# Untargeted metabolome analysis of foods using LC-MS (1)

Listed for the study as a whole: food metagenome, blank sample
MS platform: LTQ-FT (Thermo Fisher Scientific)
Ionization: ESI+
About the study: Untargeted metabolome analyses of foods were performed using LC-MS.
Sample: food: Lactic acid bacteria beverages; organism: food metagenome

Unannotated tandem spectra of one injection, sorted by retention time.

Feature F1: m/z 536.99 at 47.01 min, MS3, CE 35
527.974,1.000 | 499.009,0.946 | 471.500,0.900 | 522.845,0.803 | 480.316,0.558 | 448.350,0.549 | 462.563,0.329 | 459.006,0.304 | 414.011,0.248 | 523.506,0.247 | 514.401,0.216 | 472.847,0.185 | 519.309,0.129 | 439.903,0.115 | 463.452,0.108 | 339.347,0.093 | 479.118,0.086 | 416.341,0.082 | 481.009,0.078 | 501.760,0.073 | 417.190,0.070 | 453.579,0.057 | 481.610,0.053 | 434.427,0.047 | 488.401,0.043 | 466.285,0.041 | 450.279,0.037 | 406.997,0.036

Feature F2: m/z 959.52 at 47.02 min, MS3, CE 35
931.625,1.000 | 812.660,0.135 | 942.649,0.046 | 741.472,0.035

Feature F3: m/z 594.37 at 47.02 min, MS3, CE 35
365.276,1.000 | 577.415,0.949 | 337.322,0.624 | 230.212,0.115 | 462.417,0.093 | 183.012,0.064 | 440.340,0.042 | 252.137,0.040 | 497.346,0.040

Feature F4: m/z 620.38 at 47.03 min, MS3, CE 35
592.339,1.000 | 457.373,0.268 | 602.355,0.161 | 575.401,0.150 | 358.153,0.098 | 478.184,0.088 | 521.214,0.061 | 507.329,0.059 | 551.209,0.040 | 408.241,0.035 | 278.237,0.030

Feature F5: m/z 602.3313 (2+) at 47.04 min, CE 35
536.845,1.000 | 959.483,0.216 | 480.287,0.142 | 812.462,0.077 | 528.080,0.073 | 741.447,0.057 | 593.384,0.053 | 522.919,0.038 | 579.379,0.031

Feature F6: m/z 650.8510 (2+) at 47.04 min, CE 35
707.381,1.000 | 838.448,1.000 | 1071.545,0.794 | 594.415,0.770 | 463.208,0.332 | 1001.545,0.147 | 230.087,0.086 | 435.250,0.074 | 300.148,0.066 | 689.417,0.057 | 418.193,0.052 | 560.393,0.047 | 741.416,0.045 | 804.446,0.039

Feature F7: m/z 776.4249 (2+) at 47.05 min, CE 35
827.485,1.000 | 725.415,0.698 | 707.520,0.283 | 1307.732,0.154 | 926.519,0.088 | 1289.749,0.064 | 626.579,0.046

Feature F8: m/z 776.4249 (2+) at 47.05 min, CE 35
827.503,1.000 | 725.431,0.734 | 707.471,0.277 | 926.465,0.089 | 1307.777,0.086 | 828.571,0.041 | 626.430,0.036

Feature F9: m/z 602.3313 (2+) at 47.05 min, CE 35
536.977,1.000 | 959.490,0.199 | 480.395,0.166 | 812.452,0.084 | 960.597,0.064 | 593.537,0.059 | 741.400,0.053 | 528.462,0.048 | 522.774,0.037 | 584.572,0.031

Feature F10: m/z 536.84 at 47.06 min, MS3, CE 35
522.873,1.000 | 498.982,0.828 | 527.817,0.801 | 471.390,0.791 | 480.348,0.652 | 448.298,0.447 | 462.388,0.388 | 413.945,0.341 | 481.347,0.175 | 519.188,0.173 | 514.253,0.166 | 528.445,0.147 | 439.872,0.132 | 458.901,0.121 | 501.428,0.105 | 488.335,0.096 | 472.947,0.093 | 472.084,0.079 | 416.418,0.068 | 490.436,0.066 | 339.360,0.057 | 398.321,0.057 | 449.788,0.055 | 406.852,0.048 | 463.409,0.041 | 405.401,0.040 | 514.990,0.036 | 453.840,0.036

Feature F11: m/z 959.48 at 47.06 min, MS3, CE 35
931.685,1.000 | 812.583,0.080 | 942.402,0.075 | 914.560,0.031

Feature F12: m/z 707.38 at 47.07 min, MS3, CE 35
689.458,1.000 | 679.404,0.318 | 445.126,0.216 | 544.294,0.119 | 565.118,0.078 | 547.148,0.055 | 662.296,0.054 | 314.235,0.043 | 542.435,0.043 | 608.365,0.039 | 507.286,0.038 | 427.231,0.031 | 479.212,0.030

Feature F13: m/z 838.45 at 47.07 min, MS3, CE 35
594.488,1.000 | 609.531,0.235 | 365.223,0.127 | 577.425,0.121 | 821.647,0.107 | 820.961,0.039 | 337.376,0.035

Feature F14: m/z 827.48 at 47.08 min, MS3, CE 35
583.496,1.000 | 566.496,0.401 | 453.297,0.392 | 565.503,0.224 | 425.121,0.215 | 342.286,0.193 | 455.482,0.129 | 486.219,0.127 | 809.782,0.109 | 408.244,0.104 | 810.514,0.084 | 538.365,0.079 | 698.361,0.078 | 545.971,0.077 | 306.074,0.071 | 409.246,0.067 | 521.327,0.059 | 399.157,0.052 | 555.718,0.049 | 373.375,0.048 | 427.344,0.045 | 771.749,0.044 | 730.608,0.042

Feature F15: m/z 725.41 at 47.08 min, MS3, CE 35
707.458,1.000 | 296.227,0.080 | 410.506,0.046 | 606.429,0.040 | 289.228,0.040 | 579.314,0.037 | 451.466,0.037

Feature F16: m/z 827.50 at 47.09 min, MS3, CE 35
583.479,1.000 | 453.131,0.215 | 566.433,0.129 | 455.264,0.127 | 565.501,0.118 | 472.432,0.106 | 555.388,0.077 | 342.274,0.072 | 810.529,0.068 | 425.190,0.066 | 538.280,0.053 | 730.383,0.035 | 809.602,0.032

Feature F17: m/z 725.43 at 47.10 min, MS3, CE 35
707.473,1.000 | 496.391,0.062 | 624.408,0.062 | 708.557,0.043 | 690.508,0.030

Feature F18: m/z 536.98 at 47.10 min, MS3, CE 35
522.981,1.000 | 528.008,0.877 | 498.994,0.852 | 471.540,0.635 | 448.463,0.461 | 480.376,0.416 | 462.538,0.267 | 413.956,0.266 | 514.182,0.190 | 458.939,0.136 | 454.006,0.116 | 481.616,0.105 | 519.285,0.100 | 472.573,0.088 | 416.317,0.077 | 463.495,0.072 | 440.110,0.070 | 435.576,0.062 | 488.638,0.062 | 519.947,0.055 | 466.259,0.051 | 501.612,0.051 | 473.523,0.050 | 528.965,0.043 | 423.199,0.040 | 414.626,0.039 | 384.178,0.038 | 505.995,0.037

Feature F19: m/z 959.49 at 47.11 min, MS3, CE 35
931.580,1.000 | 942.640,0.062 | 812.595,0.060 | 914.615,0.043

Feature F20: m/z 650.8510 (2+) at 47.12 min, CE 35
838.465,1.000 | 707.451,0.913 | 594.468,0.781 | 1071.548,0.721 | 463.224,0.323 | 1001.518,0.151 | 230.230,0.099 | 435.257,0.093 | 300.166,0.083 | 741.471,0.078 | 706.838,0.054 | 560.461,0.049 | 418.286,0.047 | 689.401,0.038

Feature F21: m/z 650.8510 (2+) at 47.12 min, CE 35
707.354,1.000 | 838.480,0.917 | 594.389,0.887 | 1071.547,0.729 | 463.145,0.388 | 839.493,0.244 | 1072.601,0.194 | 708.450,0.193 | 1001.571,0.167 | 230.156,0.113 | 595.438,0.099 | 435.268,0.095 | 300.095,0.082 | 741.527,0.067 | 560.273,0.046 | 689.413,0.042 | 464.202,0.041 | 1002.568,0.033

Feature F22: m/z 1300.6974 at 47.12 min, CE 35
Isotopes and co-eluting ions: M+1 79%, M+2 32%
1071.644,1.000 | 594.378,0.709 | 838.511,0.639 | 1001.513,0.428 | 1283.634,0.351 | 1282.791,0.126 | 609.389,0.105 | 577.573,0.077 | 1053.502,0.072 | 1100.640,0.066 | 821.479,0.064 | 1168.558,0.061 | 861.446,0.053 | 984.658,0.044 | 772.484,0.034 | 1043.703,0.033

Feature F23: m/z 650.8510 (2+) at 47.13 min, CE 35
707.353,1.000 | 594.398,0.910 | 838.503,0.865 | 1071.585,0.542 | 1072.552,0.538 | 839.476,0.516 | 708.409,0.446 | 463.158,0.384 | 595.367,0.330 | 1001.612,0.185 | 464.171,0.117 | 230.192,0.114 | 300.068,0.111 | 1002.615,0.100 | 435.220,0.078 | 560.389,0.067 | 418.263,0.051 | 1073.640,0.044 | 741.399,0.039 | 804.419,0.035

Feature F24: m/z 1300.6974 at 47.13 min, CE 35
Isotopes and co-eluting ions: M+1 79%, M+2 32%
1071.615,1.000 | 594.361,0.790 | 838.508,0.724 | 1283.668,0.417 | 1001.561,0.376 | 1072.565,0.349 | 839.480,0.168 | 1002.593,0.154 | 1284.780,0.151 | 595.363,0.137 | 577.263,0.136 | 1282.510,0.104 | 1100.518,0.102 | 609.450,0.101 | 821.453,0.097 | 1053.586,0.095 | 1168.602,0.077 | 861.402,0.056 | 1043.479,0.056 | 984.527,0.046 | 707.342,0.045 | 827.538,0.041 | 1071.004,0.038 | 1101.611,0.038 | 1169.769,0.037

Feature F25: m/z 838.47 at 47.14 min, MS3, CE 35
594.390,1.000 | 609.475,0.309 | 821.509,0.282 | 365.223,0.120 | 577.413,0.099 | 337.307,0.040 | 741.406,0.031

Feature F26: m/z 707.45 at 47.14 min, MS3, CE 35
689.321,1.000 | 679.474,0.288 | 445.238,0.210 | 544.389,0.183 | 542.281,0.103 | 608.391,0.090 | 547.141,0.083 | 565.253,0.081 | 662.512,0.072 | 661.310,0.057 | 526.432,0.038 | 281.932,0.034 | 425.918,0.033 | 408.355,0.033

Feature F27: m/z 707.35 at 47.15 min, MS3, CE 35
689.347,1.000 | 679.479,0.425 | 445.085,0.218 | 544.353,0.176 | 662.225,0.116 | 542.115,0.106 | 608.372,0.088 | 661.124,0.088 | 565.335,0.051 | 408.071,0.049 | 417.159,0.043 | 547.207,0.037 | 592.435,0.036 | 644.462,0.032

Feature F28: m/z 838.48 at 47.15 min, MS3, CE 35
594.354,1.000 | 609.430,0.252 | 821.418,0.243 | 577.517,0.172 | 365.260,0.136 | 741.614,0.034

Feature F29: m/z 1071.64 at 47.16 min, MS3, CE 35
1053.569,1.000 | 827.585,0.611 | 1043.580,0.548 | 809.377,0.368 | 664.497,0.179 | 929.565,0.147 | 917.551,0.133 | 689.387,0.117 | 609.406,0.111 | 972.348,0.087 | 445.263,0.083 | 908.857,0.081 | 547.422,0.070 | 843.529,0.068 | 591.478,0.067 | 1041.354,0.063 | 646.235,0.063 | 791.647,0.056 | 365.282,0.056 | 800.013,0.055 | 673.683,0.052 | 696.440,0.047 | 786.396,0.046 | 1036.447,0.043 | 772.540,0.041 | 581.488,0.036 | 565.404,0.036 | 908.089,0.033

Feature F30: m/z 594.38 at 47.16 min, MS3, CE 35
577.457,1.000 | 365.254,0.859 | 337.321,0.502 | 230.151,0.086 | 183.071,0.085 | 462.274,0.070

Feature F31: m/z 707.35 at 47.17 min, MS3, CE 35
689.381,1.000 | 679.432,0.294 | 445.053,0.156 | 544.466,0.151 | 661.276,0.076 | 608.403,0.069 | 542.295,0.056 | 547.408,0.054 | 427.411,0.053 | 507.436,0.050 | 526.312,0.049 | 463.239,0.045 | 644.439,0.040 | 282.210,0.039 | 548.436,0.038 | 495.173,0.038 | 479.148,0.036 | 408.265,0.032 | 662.354,0.031

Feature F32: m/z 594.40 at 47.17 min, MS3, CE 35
365.158,1.000 | 337.333,0.686 | 577.487,0.637 | 462.321,0.106 | 440.416,0.090 | 230.299,0.052 | 251.987,0.046 | 480.179,0.039

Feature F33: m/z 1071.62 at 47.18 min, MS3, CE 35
1053.688,1.000 | 1043.670,0.890 | 827.559,0.642 | 809.474,0.535 | 609.291,0.395 | 908.596,0.209 | 689.302,0.167 | 664.486,0.133 | 365.317,0.131 | 841.595,0.127 | 1053.074,0.126 | 1026.782,0.124 | 707.514,0.117 | 696.509,0.110 | 1041.557,0.109 | 673.494,0.104 | 972.445,0.093 | 890.655,0.091 | 1025.837,0.086 | 1035.567,0.085 | 581.590,0.085 | 793.769,0.083 | 565.472,0.079 | 929.528,0.073 | 917.307,0.071 | 537.375,0.070 | 547.311,0.067 | 646.441,0.067

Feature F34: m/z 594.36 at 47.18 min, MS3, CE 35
365.238,1.000 | 577.332,0.957 | 337.259,0.603 | 462.231,0.194 | 230.132,0.095 | 440.276,0.044 | 183.120,0.036 | 549.401,0.031

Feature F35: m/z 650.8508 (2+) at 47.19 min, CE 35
838.547,1.000 | 707.445,0.958 | 1071.555,0.830 | 594.375,0.805 | 463.169,0.345 | 1001.612,0.143 | 230.097,0.095 | 300.100,0.074 | 435.269,0.073 | 741.553,0.053 | 689.403,0.049 | 560.418,0.047

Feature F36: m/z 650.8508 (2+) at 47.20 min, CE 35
838.514,1.000 | 707.407,0.999 | 594.395,0.989 | 1071.531,0.786 | 463.191,0.397 | 839.551,0.253 | 708.391,0.229 | 1072.611,0.218 | 1001.579,0.205 | 595.458,0.115 | 230.185,0.112 | 300.203,0.081 | 741.507,0.065 | 689.449,0.058 | 435.356,0.056 | 560.434,0.052 | 418.377,0.052 | 1002.592,0.041 | 804.815,0.038 | 464.206,0.034

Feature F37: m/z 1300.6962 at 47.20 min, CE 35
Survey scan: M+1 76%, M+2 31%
1071.552,1.000 | 594.380,0.839 | 838.439,0.730 | 1001.519,0.513 | 1283.601,0.396 | 1282.736,0.141 | 577.428,0.115 | 609.482,0.107 | 1100.585,0.092 | 1053.645,0.090 | 821.452,0.070 | 1168.683,0.065 | 827.359,0.063 | 861.630,0.061 | 984.437,0.059 | 772.339,0.045 | 1043.369,0.036 | 741.573,0.032

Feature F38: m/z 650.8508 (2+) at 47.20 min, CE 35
838.485,1.000 | 707.344,0.984 | 594.425,0.950 | 839.498,0.648 | 1072.508,0.579 | 1071.552,0.576 | 708.454,0.550 | 463.177,0.446 | 595.414,0.328 | 230.107,0.142 | 464.222,0.132 | 1002.566,0.131 | 1001.564,0.125 | 300.134,0.113 | 435.169,0.081 | 741.461,0.054 | 840.533,0.043 | 1073.586,0.040 | 560.323,0.037 | 861.449,0.035 | 742.500,0.033 | 689.475,0.033 | 418.218,0.033 | 231.194,0.030

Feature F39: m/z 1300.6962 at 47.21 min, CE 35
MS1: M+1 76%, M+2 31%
1071.609,1.000 | 594.382,0.762 | 838.526,0.682 | 1283.670,0.413 | 1001.551,0.395 | 1072.608,0.363 | 839.537,0.181 | 1284.698,0.142 | 1002.584,0.139 | 1282.580,0.122 | 1100.569,0.118 | 577.413,0.118 | 595.426,0.106 | 609.361,0.102 | 1053.576,0.087 | 821.498,0.078 | 1168.703,0.069 | 827.544,0.050 | 861.357,0.043 | 1043.582,0.043 | 1054.545,0.040 | 984.490,0.039 | 578.498,0.039 | 1101.656,0.034

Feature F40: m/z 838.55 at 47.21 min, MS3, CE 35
594.449,1.000 | 609.516,0.289 | 821.508,0.188 | 365.296,0.117 | 577.455,0.099 | 337.378,0.047 | 581.452,0.031

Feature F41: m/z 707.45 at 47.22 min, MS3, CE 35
689.320,1.000 | 679.489,0.354 | 544.351,0.214 | 445.143,0.170 | 542.327,0.101 | 661.299,0.076 | 608.320,0.072 | 281.977,0.051 | 644.288,0.045 | 547.191,0.043 | 463.337,0.041 | 594.441,0.034 | 590.278,0.034 | 689.961,0.031

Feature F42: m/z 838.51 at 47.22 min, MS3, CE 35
594.430,1.000 | 821.424,0.286 | 609.437,0.206 | 365.198,0.129 | 577.340,0.088 | 591.417,0.043 | 706.272,0.037 | 337.228,0.033

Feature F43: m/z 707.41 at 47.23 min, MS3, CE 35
689.418,1.000 | 679.372,0.271 | 445.131,0.206 | 661.226,0.137 | 542.216,0.131 | 544.453,0.118 | 662.385,0.105 | 608.523,0.075 | 547.171,0.066 | 526.313,0.052 | 282.136,0.042 | 565.182,0.035 | 679.972,0.031 | 300.136,0.030

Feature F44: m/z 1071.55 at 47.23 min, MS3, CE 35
1053.541,1.000 | 1043.670,0.403 | 827.554,0.234 | 609.345,0.142 | 809.560,0.130 | 908.447,0.129 | 664.474,0.114 | 547.285,0.095 | 826.911,0.094 | 689.265,0.093 | 929.474,0.080 | 365.185,0.080 | 707.421,0.076 | 972.629,0.064 | 772.336,0.059 | 890.594,0.052 | 337.403,0.052 | 696.678,0.049 | 470.119,0.049 | 646.481,0.047 | 529.510,0.044 | 661.672,0.043 | 799.658,0.042 | 1035.686,0.042 | 927.232,0.041 | 958.684,0.037 | 775.540,0.035 | 1008.398,0.035

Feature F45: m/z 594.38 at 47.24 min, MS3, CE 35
365.217,1.000 | 577.495,0.684 | 337.176,0.413 | 576.856,0.186 | 440.322,0.147 | 462.336,0.060 | 252.068,0.060 | 183.068,0.045 | 230.138,0.030

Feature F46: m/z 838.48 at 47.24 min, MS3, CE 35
594.450,1.000 | 821.494,0.234 | 609.414,0.226 | 577.403,0.139 | 365.143,0.109 | 337.190,0.064 | 741.477,0.037

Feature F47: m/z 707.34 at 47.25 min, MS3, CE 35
689.402,1.000 | 679.306,0.226 | 544.447,0.208 | 445.090,0.165 | 608.411,0.105 | 662.360,0.095 | 542.095,0.086 | 427.089,0.084 | 661.309,0.052 | 217.167,0.051 | 547.073,0.039 | 463.208,0.033 | 282.177,0.032

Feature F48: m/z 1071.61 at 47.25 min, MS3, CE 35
1043.650,1.000 | 1053.578,0.961 | 827.504,0.790 | 809.462,0.376 | 664.401,0.229 | 609.436,0.218 | 646.429,0.204 | 908.583,0.179 | 972.709,0.172 | 689.364,0.153 | 707.286,0.143 | 365.218,0.122 | 1026.321,0.111 | 1035.694,0.110 | 929.492,0.109 | 337.272,0.101 | 661.342,0.101 | 547.287,0.087 | 799.454,0.084 | 917.565,0.077 | 924.595,0.065 | 840.741,0.064 | 772.595,0.062 | 871.226,0.059 | 582.475,0.059 | 408.210,0.058 | 618.530,0.058 | 861.572,0.056

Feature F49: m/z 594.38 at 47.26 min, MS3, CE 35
365.222,1.000 | 577.336,0.816 | 337.246,0.711 | 462.424,0.107 | 230.157,0.096 | 252.101,0.075 | 183.038,0.063 | 440.291,0.041 | 250.226,0.039 | 434.348,0.037 | 480.354,0.030

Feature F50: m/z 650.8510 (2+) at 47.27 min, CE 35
707.349,1.000 | 838.501,0.983 | 594.421,0.859 | 1071.529,0.699 | 463.188,0.360 | 839.560,0.241 | 1072.557,0.213 | 708.438,0.169 | 1001.516,0.139 | 230.105,0.106 | 300.122,0.080 | 435.267,0.080 | 595.457,0.071 | 741.517,0.059 | 1002.500,0.056 | 464.222,0.049 | 560.396,0.047 | 418.348,0.035

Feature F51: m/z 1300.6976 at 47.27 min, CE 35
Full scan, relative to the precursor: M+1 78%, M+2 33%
1071.539,1.000 | 594.380,0.666 | 838.561,0.642 | 1001.633,0.388 | 1283.638,0.337 | 1282.860,0.222 | 577.487,0.117 | 821.501,0.100 | 1168.702,0.086 | 609.487,0.085 | 1100.598,0.082 | 984.458,0.069 | 1053.542,0.061 | 1043.461,0.057 | 827.487,0.042 | 707.282,0.034 | 861.558,0.034 | 741.536,0.030
